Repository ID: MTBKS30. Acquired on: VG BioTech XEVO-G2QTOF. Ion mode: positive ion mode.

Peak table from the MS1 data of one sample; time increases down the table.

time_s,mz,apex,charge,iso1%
743,279.100,1.5e2,-,-
743,425.162,1.3e2,-,-
743,289.145,3.8e2,1,31
743,225.166,2.2e2,-,-
743,429.240,1.4e2,-,-
743,251.185,1.3e2,-,-
743,391.284,1.2e2,-,-
744,231.096,2.4e2,-,-
744,235.184,2.1e2,-,-
744,289.130,1.6e2,-,-
744,321.135,1.4e2,-,-
744,202.187,1.3e2,-,-
744,236.143,3.7e2,-,-
744,525.217,2.9e2,-,-
744,379.150,1.9e2,-,-
744,422.304,1.2e2,-,-
746,560.090,2.8e2,-,-
746,353.206,2.5e2,-,-
746,569.374,2.5e2,-,-
746,135.079,1.9e2,-,-
746,240.168,1.3e2,-,-
746,200.168,1.3e2,-,-
746,198.150,1.2e2,-,-
746,202.178,5.4e2,-,-
746,236.963,4.7e2,-,-
746,363.150,2.2e2,-,-
746,381.156,1.7e2,-,-
747,171.147,3.4e2,-,-
747,240.158,2.8e2,-,-
747,527.226,1.2e2,-,-
748,565.146,3.9e2,1,37
748,536.167,3.3e2,1,32
748,104.109,3.0e2,-,-
748,89.505,2.4e2,-,-
748,143.128,1.7e2,-,-
748,569.365,2.2e2,-,-
748,112.018,1.9e2,-,-
748,189.958,1.2e2,-,-
748,365.173,3.4e2,-,-
748,279.099,1.8e2,-,-
749,351.192,3.6e2,-,-
749,153.141,2.7e2,-,-
749,541.222,2.2e2,-,-
749,142.096,1.9e2,-,-
749,235.137,1.8e2,-,-
749,189.961,1.8e2,-,-
749,369.201,2.1e2,-,-
749,340.360,1.4e2,-,-
750,240.161,4.4e2,-,-
750,558.104,3.5e2,-,-
750,526.232,1.6e2,-,-
750,180.988,1.4e2,-,-
750,569.373,3.1e2,-,-
751,236.145,1.7e2,-,-
751,335.201,4.5e2,-,-
751,367.188,3.9e2,-,-
751,363.157,3.0e2,-,-
751,180.993,1.7e2,-,-
751,135.079,1.5e2,-,-
752,525.227,3.8e2,-,-
752,349.173,3.6e2,-,-
752,379.153,1.4e2,-,-
752,279.094,1.4e2,-,-
752,354.409,3.6e2,-,-
752,231.100,2.6e2,-,-
752,233.075,1.7e2,-,-
752,110.521,1.6e2,-,-
752,293.212,1.5e2,-,-
752,336.046,1.2e2,-,-
753,289.141,4.5e2,-,-
753,89.506,1.8e2,-,-
754,146.980,6.5e2,-,-
754,153.138,6.5e2,-,-
754,236.963,3.7e2,-,-
754,187.123,2.5e2,-,-
755,234.963,4.5e2,-,-
755,130.159,4.0e2,-,-
755,381.167,1.9e2,-,-
755,182.191,1.8e2,-,-
755,422.306,1.6e2,-,-
755,347.185,1.5e2,-,-
756,236.142,3.0e2,-,-
756,138.996,1.9e2,-,-
756,225.164,3.4e2,-,-
756,184.984,2.2e2,-,-
756,353.198,1.5e2,-,-
757,121.064,2.0e2,-,-
757,226.175,2.0e2,-,-
757,103.130,1.4e2,-,-
758,104.107,6.6e2,-,-
758,202.180,5.6e2,-,-
758,254.155,3.9e2,-,-
758,130.154,3.3e2,-,-
758,111.090,1.6e2,-,-
759,112.086,5.2e2,-,-
759,240.159,3.7e2,-,-
759,347.170,1.3e2,-,-
759,565.152,1.6e2,-,-
759,198.148,1.5e2,-,-
759,379.150,1.2e2,-,-
759,277.105,1.2e2,-,-
759,333.169,1.2e2,-,-
760,525.233,3.6e2,-,-
760,335.195,3.2e2,-,-
760,233.076,1.8e2,-,-
760,231.097,1.7e2,-,-
761,184.983,3.4e2,-,-
761,353.203,2.1e2,-,-
761,275.126,1.6e2,-,-
761,279.095,1.6e2,-,-
761,100.076,1.3e2,-,-
761,422.293,1.4e2,-,-
763,245.115,6.5e2,-,-
763,158.119,5.0e2,-,-
763,365.169,2.9e2,-,-
763,363.153,2.3e2,-,-
763,429.234,1.6e2,-,-
763,413.175,1.5e2,-,-
763,607.282,1.2e2,-,-
763,124.086,6.6e2,-,-
763,171.149,3.3e2,-,-
763,236.145,2.0e2,-,-
763,231.103,1.3e2,-,-
764,335.206,2.6e2,-,-
764,122.924,2.1e2,-,-
764,207.155,1.3e2,-,-
764,138.090,1.2e2,-,-
764,365.174,4.1e2,-,-
764,170.096,2.2e2,-,-
764,225.169,2.2e2,-,-
764,236.136,1.5e2,-,-
764,567.161,1.2e2,-,-
764,122.097,1.2e2,-,-
765,254.150,2.3e2,-,-
765,187.127,1.4e2,-,-
765,115.086,1.4e2,-,-
765,153.134,1.3e2,-,-
765,129.067,1.3e2,-,-
765,397.164,1.2e2,-,-
765,158.117,3.6e2,-,-
765,231.093,2.0e2,-,-
765,349.183,2.0e2,-,-
765,275.131,1.8e2,-,-
765,136.021,1.3e2,-,-
767,181.990,5.6e2,-,-
767,109.022,2.2e2,-,-
768,181.987,8.0e2,-,-
768,178.991,6.6e2,-,-
768,154.965,4.4e2,-,-
768,137.964,3.6e2,-,-
768,153.958,3.6e2,-,-
768,109.521,3.6e2,-,-
768,92.503,3.0e2,-,-
768,313.907,2.7e2,-,-
768,382.928,2.2e2,-,-
768,138.978,1.4e2,-,-
769,174.957,6.4e2,-,-
769,102.033,4.7e2,-,-
769,158.985,4.0e2,-,-
769,284.906,2.2e2,-,-
769,136.061,1.7e2,-,-
769,81.520,1.5e2,-,-
771,108.024,1.5e2,-,-
771,156.990,5.0e2,-,-
771,160.986,1.9e2,-,-
771,171.994,1.6e2,-,-
772,125.964,2.6e2,-,-
772,108.960,2.2e2,-,-
772,181.976,1.5e2,-,-
772,130.010,1.5e2,-,-
772,300.899,1.3e2,-,-
772,167.998,6.7e2,-,-
772,149.988,6.0e2,-,-
772,242.982,2.0e2,-,-
772,166.984,1.9e2,-,-
772,143.041,1.2e2,-,-
773,165.984,5.4e2,-,-
773,182.986,5.1e2,-,-
773,153.960,1.9e2,-,-
773,125.968,1.2e2,-,-
773,141.986,2.8e2,-,-
773,127.971,1.7e2,-,-
773,176.956,3.4e2,-,-
774,172.956,7.2e2,-,-
774,140.950,2.3e2,-,-
774,258.916,2.8e2,-,-
774,249.912,3.6e2,-,-
775,256.915,6.7e2,-,-
775,242.879,2.2e2,-,-
775,254.913,7.8e2,-,-
775,199.982,2.1e2,-,-
775,283.913,1.9e2,-,-
775,201.978,1.6e2,-,-
775,213.893,1.5e2,-,-
775,159.964,1.3e2,-,-
775,202.950,1.3e2,-,-
775,254.917,5.6e2,-,-
775,253.907,2.7e2,-,-
775,280.916,1.2e2,-,-
775,149.987,4.1e2,-,-
